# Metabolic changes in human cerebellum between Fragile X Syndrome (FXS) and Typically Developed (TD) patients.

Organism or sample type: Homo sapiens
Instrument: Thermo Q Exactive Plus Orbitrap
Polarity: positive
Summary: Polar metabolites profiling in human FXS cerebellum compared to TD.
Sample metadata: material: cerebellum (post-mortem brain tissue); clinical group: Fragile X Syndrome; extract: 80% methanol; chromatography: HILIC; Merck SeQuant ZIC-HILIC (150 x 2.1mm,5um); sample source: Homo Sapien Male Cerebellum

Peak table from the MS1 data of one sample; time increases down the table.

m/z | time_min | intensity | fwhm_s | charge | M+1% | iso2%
709.934 | 11.27 | 8.5e4 | 29 | - | - | -
712.220 | 11.27 | 8.1e4 | 12 | - | - | -
767.007 | 11.27 | 7.8e4 | 23 | - | - | -
184.170 | 11.27 | 2.3e4 | 18 | - | - | -
189.160 | 11.30 | 1.6e5 | 15 | - | - | -
208.133 | 11.30 | 2.6e4 | 23 | - | - | -
262.970 | 11.30 | 2.3e4 | 28 | - | - | -
285.181 | 11.30 | 2.0e4 | 18 | - | - | -
758.221 | 11.30 | 1.9e4 | 23 | - | - | -
679.209 | 11.32 | 2.5e4 | 13 | - | - | -
192.138 | 11.32 | 2.5e4 | 15 | - | - | -
258.911 | 11.32 | 2.2e4 | 10 | - | - | -
100.040 | 11.32 | 2.2e4 | 29 | - | - | -
294.227 | 11.32 | 1.9e4 | 16 | - | - | -
136.912 | 11.35 | 2.2e4 | 15 | - | - | -
174.149 | 11.35 | 1.8e4 | 9 | - | - | -
664.673 | 11.37 | 3.6e4 | 16 | - | - | -
249.929 | 11.37 | 2.4e4 | 20 | - | - | -
234.939 | 11.37 | 2.4e4 | 16 | - | - | -
164.136 | 11.37 | 2.3e4 | 20 | - | - | -
354.036 | 11.37 | 1.8e4 | 16 | - | - | -
128.954 | 11.40 | 1.8e5 | 32 | - | - | -
712.294 | 11.40 | 8.4e4 | 16 | - | - | -
627.200 | 11.40 | 3.2e4 | 9 | - | - | -
122.006 | 11.40 | 2.9e4 | 44 | - | - | -
188.092 | 11.40 | 2.8e4 | 76 | - | - | -
190.050 | 11.40 | 2.2e4 | 9 | - | - | -
134.081 | 11.42 | 3.1e4 | 12 | - | - | -
254.898 | 11.42 | 2.5e4 | 23 | - | - | -
141.051 | 11.42 | 2.3e4 | 39 | - | - | -
182.009 | 11.42 | 2.3e4 | 42 | - | - | -
218.150 | 11.42 | 2.1e4 | 9 | - | - | -
157.984 | 11.42 | 1.5e4 | 16 | - | - | -
827.922 | 11.45 | 3.3e4 | 13 | - | - | -
138.091 | 11.45 | 2.8e4 | 26 | - | - | -
577.413 | 11.45 | 2.8e4 | 9 | - | - | -
137.025 | 11.45 | 2.4e4 | 44 | - | - | -
238.936 | 11.45 | 2.0e4 | 22 | - | - | -
302.196 | 11.45 | 1.8e4 | 9 | - | - | -
221.928 | 11.45 | 1.8e4 | 10 | - | - | -
139.075 | 11.45 | 1.7e4 | 12 | - | - | -
88.073 | 11.47 | 4.2e4 | 118 | - | - | -
96.064 | 11.47 | 2.1e4 | 6 | - | - | -
256.263 | 11.47 | 2.0e4 | 33 | - | - | -
830.673 | 11.49 | 3.7e4 | 17 | - | - | -
124.059 | 11.49 | 2.8e4 | 15 | - | - | -
147.065 | 11.49 | 2.7e4 | 23 | - | - | -
120.089 | 11.49 | 2.3e4 | 20 | - | - | -
210.197 | 11.49 | 2.3e4 | 7 | - | - | -
325.221 | 11.49 | 2.2e4 | 10 | - | - | -
195.138 | 11.49 | 2.1e4 | 13 | - | - | -
116.071 | 11.52 | 1.5e5 | 23 | - | - | -
621.569 | 11.52 | 3.9e4 | 7 | - | - | -
365.105 | 11.52 | 3.0e4 | 35 | - | - | -
171.157 | 11.52 | 3.0e4 | 46 | - | - | -
183.149 | 11.52 | 2.7e4 | 20 | - | - | -
228.123 | 11.52 | 2.7e4 | 49 | - | - | -
120.066 | 11.52 | 2.3e4 | 33 | - | - | -
182.190 | 11.52 | 2.2e4 | 17 | - | - | -
83.050 | 11.52 | 1.9e4 | 36 | - | - | -
98.985 | 11.52 | 1.8e4 | 12 | - | - | -
133.097 | 11.54 | 1.5e5 | 19 | - | - | -
464.081 | 11.54 | 2.8e4 | 10 | - | - | -
831.006 | 11.54 | 2.7e4 | 12 | - | - | -
114.055 | 11.54 | 2.7e4 | 61 | - | - | -
187.097 | 11.54 | 2.6e4 | 22 | - | - | -
830.590 | 11.57 | 4.4e4 | 10 | - | - | -
712.078 | 11.57 | 3.8e4 | 7 | - | - | -
206.083 | 11.57 | 3.5e4 | 57 | - | - | -
139.087 | 11.57 | 3.0e4 | 53 | - | - | -
171.100 | 11.57 | 2.3e4 | 45 | - | - | -
830.422 | 11.59 | 3.1e4 | 7 | - | - | -
134.118 | 11.59 | 2.9e4 | 39 | - | - | -
140.107 | 11.59 | 2.8e4 | 33 | - | - | -
169.097 | 11.59 | 1.9e4 | 15 | - | - | -
139.942 | 11.59 | 1.9e4 | 13 | - | - | -
129.066 | 11.62 | 3.3e4 | 105 | - | - | -
156.918 | 11.62 | 2.4e4 | 15 | - | - | -
140.996 | 11.62 | 2.3e4 | 17 | - | - | -
149.096 | 11.62 | 2.3e4 | 33 | - | - | -
211.169 | 11.62 | 2.2e4 | 23 | - | - | -
209.154 | 11.62 | 2.1e4 | 25 | - | - | -
171.142 | 11.64 | 3.2e4 | 181 | - | - | -
265.104 | 11.64 | 2.8e4 | 146 | - | - | -
290.269 | 11.64 | 2.7e4 | 16 | - | - | -
156.158 | 11.64 | 2.6e4 | 51 | - | - | -
174.112 | 11.64 | 2.5e4 | 33 | - | - | -
212.957 | 11.64 | 2.4e4 | 41 | - | - | -
199.170 | 11.64 | 1.9e4 | 13 | - | - | -
189.135 | 11.66 | 6.0e4 | 16 | - | - | -
134.081 | 11.66 | 3.8e4 | 16 | - | - | -
333.169 | 11.66 | 2.2e4 | 13 | - | - | -
183.110 | 11.69 | 4.5e4 | 17 | - | - | -
711.937 | 11.69 | 4.3e4 | 12 | - | - | -
205.118 | 11.69 | 2.7e4 | 16 | - | - | -
855.862 | 11.71 | 3.7e4 | 9 | - | - | -
160.116 | 11.71 | 2.9e4 | 30 | - | - | -
164.092 | 11.71 | 2.8e4 | 41 | - | - | -
200.201 | 11.71 | 2.7e4 | 121 | - | - | -
126.103 | 11.71 | 2.7e4 | 35 | - | - | -
